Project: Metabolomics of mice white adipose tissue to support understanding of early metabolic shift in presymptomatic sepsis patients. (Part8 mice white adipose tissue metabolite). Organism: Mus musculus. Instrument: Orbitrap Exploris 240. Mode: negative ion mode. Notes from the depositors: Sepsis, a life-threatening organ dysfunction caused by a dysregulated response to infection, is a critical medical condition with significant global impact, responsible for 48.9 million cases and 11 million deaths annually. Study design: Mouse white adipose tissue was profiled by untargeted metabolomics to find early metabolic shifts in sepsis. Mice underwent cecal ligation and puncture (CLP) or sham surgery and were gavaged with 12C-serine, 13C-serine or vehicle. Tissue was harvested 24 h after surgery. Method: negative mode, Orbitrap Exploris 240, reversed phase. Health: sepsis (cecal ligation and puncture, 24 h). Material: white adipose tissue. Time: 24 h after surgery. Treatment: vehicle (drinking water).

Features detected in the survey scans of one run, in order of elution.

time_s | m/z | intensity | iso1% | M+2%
358 | 421.209 | 1.0e5 | - | -
358 | 400.170 | 1.0e5 | - | -
358 | 332.183 | 8.3e4 | - | -
358 | 355.028 | 8.0e4 | - | -
358 | 329.081 | 8.0e4 | - | -
358 | 356.017 | 7.0e4 | - | -
358 | 451.184 | 7.0e4 | - | -
358 | 538.165 | 1.1e5 | - | -
358 | 322.154 | 1.0e5 | - | -
358 | 422.194 | 9.8e4 | - | -
358 | 405.144 | 7.4e4 | - | -
358 | 346.162 | 6.7e4 | - | -
358 | 422.157 | 6.6e4 | - | -
358 | 732.358 | 6.3e4 | - | -
358 | 491.143 | 6.2e4 | - | -
359 | 241.119 | 3.6e5 | - | -
359 | 358.047 | 2.7e5 | - | -
359 | 313.049 | 1.9e5 | - | -
359 | 865.383 | 1.6e5 | 38 | 44
359 | 348.018 | 1.5e5 | - | -
359 | 281.112 | 1.4e5 | - | -
359 | 349.026 | 1.4e5 | - | -
359 | 519.268 | 9.6e4 | - | -
359 | 707.840 | 8.2e4 | 83 | -
359 | 336.120 | 7.7e4 | - | -
359 | 345.177 | 7.6e4 | - | -
359 | 359.055 | 7.1e4 | - | -
359 | 332.146 | 6.9e4 | - | -
359 | 829.407 | 6.4e4 | - | -
360 | 408.178 | 2.1e5 | - | -
360 | 358.198 | 1.8e5 | 16 | -
360 | 460.242 | 1.1e5 | - | -
360 | 365.998 | 7.4e4 | - | -
360 | 175.025 | 5.9e4 | - | -
361 | 571.274 | 1.3e5 | - | -
361 | 492.210 | 1.2e5 | - | -
361 | 344.031 | 9.6e4 | - | -
361 | 345.039 | 8.0e4 | - | -
361 | 379.162 | 7.8e4 | - | -
361 | 391.946 | 7.7e4 | - | -
361 | 355.969 | 7.5e4 | - | -
361 | 499.289 | 7.2e4 | - | -
361 | 499.203 | 6.3e4 | - | -
361 | 393.943 | 6.1e4 | - | -
361 | 901.478 | 6.0e4 | - | -
362 | 414.186 | 3.8e5 | 18 | -
362 | 359.107 | 3.0e5 | - | -
362 | 332.125 | 2.8e5 | - | -
362 | 130.087 | 1.9e5 | - | -
362 | 336.170 | 1.7e5 | - | -
362 | 393.178 | 1.3e5 | - | -
362 | 304.134 | 1.2e5 | - | -
362 | 267.095 | 9.7e4 | - | -
362 | 363.189 | 8.9e4 | - | -
362 | 761.369 | 8.4e4 | - | -
362 | 713.864 | 7.8e4 | 58 | -
362 | 338.149 | 7.2e4 | - | -
362 | 350.136 | 6.9e4 | - | -
362 | 210.077 | 6.0e4 | - | -
362 | 843.495 | 1.6e5 | - | -
362 | 636.110 | 1.4e5 | - | -
362 | 288.157 | 1.2e5 | - | -
362 | 604.174 | 1.1e5 | - | -
362 | 291.102 | 7.4e4 | - | -
362 | 363.167 | 7.3e4 | - | -
362 | 315.167 | 7.3e4 | - | -
362 | 635.103 | 7.2e4 | - | -
363 | 350.172 | 3.3e5 | 19 | -
363 | 343.199 | 2.4e5 | - | -
363 | 403.183 | 1.9e5 | - | -
363 | 457.192 | 9.6e4 | - | -
363 | 587.306 | 9.5e4 | 64 | -
363 | 534.298 | 6.9e4 | - | -
363 | 464.165 | 6.0e4 | - | -
363 | 112.988 | 5.9e4 | - | -
364 | 318.167 | 1.8e5 | - | -
364 | 332.014 | 1.8e5 | - | -
364 | 473.187 | 1.7e5 | 19 | -
364 | 347.089 | 1.6e5 | - | -
364 | 467.200 | 1.5e5 | - | -
364 | 199.109 | 1.4e5 | - | -
364 | 321.985 | 1.3e5 | - | -
364 | 639.348 | 1.2e5 | - | -
364 | 373.173 | 1.2e5 | - | -
364 | 357.214 | 1.0e5 | - | -
364 | 371.230 | 8.4e4 | - | -
364 | 322.993 | 7.8e4 | - | -
364 | 350.021 | 2.8e5 | - | -
364 | 365.096 | 2.5e5 | - | -
364 | 422.194 | 2.5e5 | 26 | -
364 | 440.252 | 2.0e5 | 23 | -
364 | 462.153 | 1.8e5 | - | -
364 | 395.170 | 1.5e5 | - | -
364 | 407.144 | 1.3e5 | - | -
364 | 339.992 | 1.3e5 | - | -
364 | 545.261 | 9.2e4 | - | -
364 | 903.495 | 8.3e4 | 45 | -
364 | 351.028 | 7.8e4 | - | -
364 | 438.073 | 7.2e4 | - | -
364 | 401.204 | 6.4e4 | - | -
364 | 428.215 | 6.3e4 | - | -
364 | 376.155 | 5.6e4 | - | -
365 | 467.263 | 3.0e5 | - | -
365 | 334.144 | 1.4e5 | - | -
365 | 458.262 | 1.4e5 | - | -
365 | 359.194 | 1.2e5 | - | -
365 | 768.863 | 1.1e5 | - | -
365 | 730.792 | 8.4e4 | - | -
365 | 627.260 | 6.0e4 | - | -
366 | 392.108 | 2.2e5 | - | -
366 | 423.037 | 1.6e5 | - | -
366 | 320.129 | 1.1e5 | - | -
366 | 344.183 | 1.1e5 | - | -
366 | 582.290 | 1.0e5 | - | -
366 | 380.183 | 1.0e5 | - | -
366 | 378.039 | 9.6e4 | - | -
366 | 416.163 | 9.0e4 | - | -
366 | 413.009 | 8.4e4 | - | -
366 | 437.252 | 8.0e4 | - | -
366 | 770.417 | 7.1e4 | - | -
366 | 611.218 | 6.7e4 | - | -
366 | 443.227 | 6.5e4 | - | -
366 | 549.244 | 5.7e4 | - | -
366 | 316.188 | 3.2e5 | - | -
366 | 318.149 | 3.1e5 | - | -
366 | 639.803 | 3.0e5 | 53 | -
366 | 302.172 | 2.8e5 | - | -
366 | 171.012 | 2.2e5 | - | -
366 | 487.253 | 1.8e5 | - | -
366 | 445.054 | 1.7e5 | - | -
366 | 375.171 | 1.7e5 | - | -
366 | 428.252 | 1.5e5 | - | -
366 | 602.262 | 1.5e5 | - | -
366 | 444.196 | 1.5e5 | - | -
366 | 684.333 | 1.3e5 | - | -
366 | 272.162 | 1.3e5 | - | -
366 | 405.251 | 1.3e5 | 22 | -
366 | 387.189 | 1.2e5 | - | -
366 | 331.061 | 1.2e5 | - | -
366 | 345.177 | 9.8e4 | - | -
366 | 432.142 | 8.8e4 | - | -
366 | 433.212 | 6.3e4 | - | -
366 | 406.123 | 6.3e4 | - | -
367 | 357.251 | 3.4e5 | 18 | -
367 | 212.002 | 2.5e5 | - | -
367 | 364.049 | 2.4e5 | 16 | 28
367 | 329.081 | 1.3e5 | - | -
367 | 319.052 | 1.0e5 | - | -
367 | 437.053 | 1.0e5 | - | -
367 | 558.237 | 9.6e4 | - | -
367 | 355.028 | 9.1e4 | - | -
367 | 343.149 | 8.9e4 | - | -
367 | 354.021 | 8.8e4 | - | -
367 | 304.134 | 8.7e4 | - | -
367 | 320.162 | 2.9e5 | - | -
367 | 599.317 | 2.4e5 | 55 | -
367 | 674.342 | 2.4e5 | 61 | -
367 | 449.252 | 1.1e5 | - | -
367 | 315.117 | 1.1e5 | - | -
367 | 434.155 | 8.8e4 | - | -
367 | 201.124 | 8.2e4 | - | -
367 | 366.167 | 7.5e4 | - | -
367 | 776.941 | 7.0e4 | - | -
367 | 402.199 | 7.0e4 | - | -
368 | 288.157 | 3.7e5 | 12 | -
368 | 406.050 | 2.5e5 | - | -
368 | 375.121 | 1.5e5 | - | -
368 | 366.016 | 1.4e5 | - | -
368 | 852.940 | 1.4e5 | 87 | -
368 | 800.380 | 1.3e5 | - | -
368 | 396.022 | 1.3e5 | - | -
368 | 429.236 | 9.0e4 | - | -
368 | 329.183 | 9.0e4 | - | -
368 | 755.480 | 8.1e4 | - | -
368 | 156.103 | 6.2e4 | - | -
369 | 408.178 | 2.1e5 | 28 | -
369 | 358.198 | 2.0e5 | - | -
369 | 491.291 | 1.5e5 | 29 | -
369 | 612.373 | 1.5e5 | - | -
369 | 390.170 | 1.1e5 | - | -
369 | 683.385 | 1.0e5 | - | -
369 | 458.226 | 1.0e5 | - | -
369 | 316.152 | 1.0e5 | - | -
369 | 277.086 | 9.6e4 | - | -
369 | 375.083 | 9.0e4 | - | -
369 | 419.042 | 6.1e4 | - | -
369 | 537.251 | 5.8e4 | - | -
369 | 349.013 | 4.0e5 | - | -
369 | 348.005 | 3.8e5 | - | -
369 | 433.257 | 3.0e5 | 23 | -
369 | 378.167 | 2.9e5 | - | -
369 | 500.309 | 2.7e5 | - | -
369 | 286.177 | 2.3e5 | - | -
369 | 414.186 | 2.2e5 | - | -
369 | 350.172 | 2.1e5 | - | -
369 | 530.356 | 1.9e5 | - | -
369 | 336.157 | 1.6e5 | - | -
369 | 364.188 | 1.5e5 | - | -
369 | 387.225 | 1.4e5 | - | -
369 | 431.288 | 1.3e5 | - | -
